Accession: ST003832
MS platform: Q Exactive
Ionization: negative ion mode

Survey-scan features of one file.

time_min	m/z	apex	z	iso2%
6.84	306.052	1.0e5	-	-
6.84	479.069	9.9e4	-	-
6.84	379.069	9.7e4	-	-
6.84	809.128	8.9e4	-	-
6.84	305.033	8.4e4	-	-
6.84	143.072	7.8e4	-	-
6.84	465.051	7.8e4	-	-
6.84	621.077	7.4e4	-	-
6.84	379.016	6.9e4	-	-
6.84	609.077	5.9e4	-	-
6.84	333.063	5.0e4	-	-
6.84	350.042	4.8e4	-	-
6.86	776.104	6.1e4	-	-
6.86	190.949	6.0e4	-	-
6.89	363.057	6.0e4	-	-
6.91	163.018	6.8e4	-	-
6.96	117.075	6.0e4	-	-
6.99	236.005	2.1e5	-	-
6.99	165.029	1.7e5	-	-
6.99	163.018	8.6e4	-	-
6.99	325.042	8.3e4	-	-
6.99	392.074	8.2e4	-	-
6.99	179.057	7.5e4	-	-
6.99	190.949	7.4e4	-	-
6.99	623.092	6.5e4	-	-
6.99	142.051	5.4e4	-	-
6.99	156.030	5.3e4	-	-
7.01	191.011	1.1e5	-	-
7.01	125.900	1.1e5	-	-
7.01	121.082	5.3e4	-	-
7.01	221.801	4.9e4	-	-
7.01	127.898	4.8e4	-	-
7.04	390.073	1.4e5	-	-
7.04	266.999	5.7e4	-	-
7.06	155.002	1.9e5	-	-
7.09	129.024	7.2e4	-	-
7.09	154.058	5.7e4	-	-
7.09	129.015	4.9e4	-	-
7.11	292.031	3.7e5	-	-
7.11	309.047	3.5e5	1	-
7.11	343.053	1.8e5	-	-
7.11	261.043	1.2e5	-	-
7.11	338.045	7.4e4	1	-
7.11	551.106	7.3e4	1	-
7.11	234.976	6.9e4	-	-
7.13	354.069	8.9e4	-	-
7.13	499.095	5.2e4	-	-
7.14	72.993	5.8e5	-	-
7.14	201.026	4.8e5	1	13
7.14	307.068	2.1e5	1	-
7.14	231.051	1.8e5	-	-
7.14	669.097	7.1e4	1	-
7.14	174.993	6.6e4	-	-
7.14	269.078	6.0e4	-	-
7.14	162.971	5.1e4	-	-
7.16	302.052	1.3e5	-	-
7.16	855.136	2.1e5	1	-
7.16	141.017	1.9e5	-	-
7.16	320.063	1.7e5	-	-
7.16	338.073	1.1e5	-	-
7.16	933.166	8.6e4	-	-
7.16	350.074	7.3e4	-	-
7.16	300.017	6.7e4	-	-
7.16	432.060	6.4e4	1	-
7.16	915.153	6.1e4	-	-
7.16	837.125	5.6e4	-	-
7.16	304.104	5.3e4	-	-
7.16	272.022	5.1e4	-	-
7.19	436.091	3.2e5	1	-
7.19	305.069	2.0e5	-	-
7.19	291.053	1.9e5	-	-
7.19	171.067	1.4e5	-	-
7.19	854.140	1.1e5	-	-
7.19	435.095	9.4e4	-	-
7.19	260.041	9.1e4	-	-
7.19	340.053	8.4e4	-	-
7.19	272.053	5.8e4	-	-
7.21	453.105	3.7e5	-	-
7.21	436.079	2.8e5	-	-
7.21	223.046	3.7e5	-	-
7.21	173.046	3.6e5	-	-
7.21	290.089	2.8e5	1	-
7.21	519.080	2.4e5	1	-
7.21	247.027	2.3e5	-	-
7.21	91.040	2.3e5	-	-
7.21	134.049	2.2e5	-	-
7.21	263.041	1.3e5	-	-
7.21	481.101	1.3e5	-	-
7.21	491.085	1.2e5	-	-
7.21	348.076	1.2e5	-	-
7.21	331.042	1.2e5	-	-
7.21	381.086	1.2e5	-	-
7.21	415.074	1.0e5	-	-
7.21	374.085	1.0e5	-	-
7.21	161.046	9.6e4	-	-
7.21	536.107	9.5e4	1	-
7.21	171.103	9.2e4	-	-
7.21	518.083	8.2e4	-	-
7.21	335.080	7.5e4	-	-
7.21	129.092	7.3e4	-	-
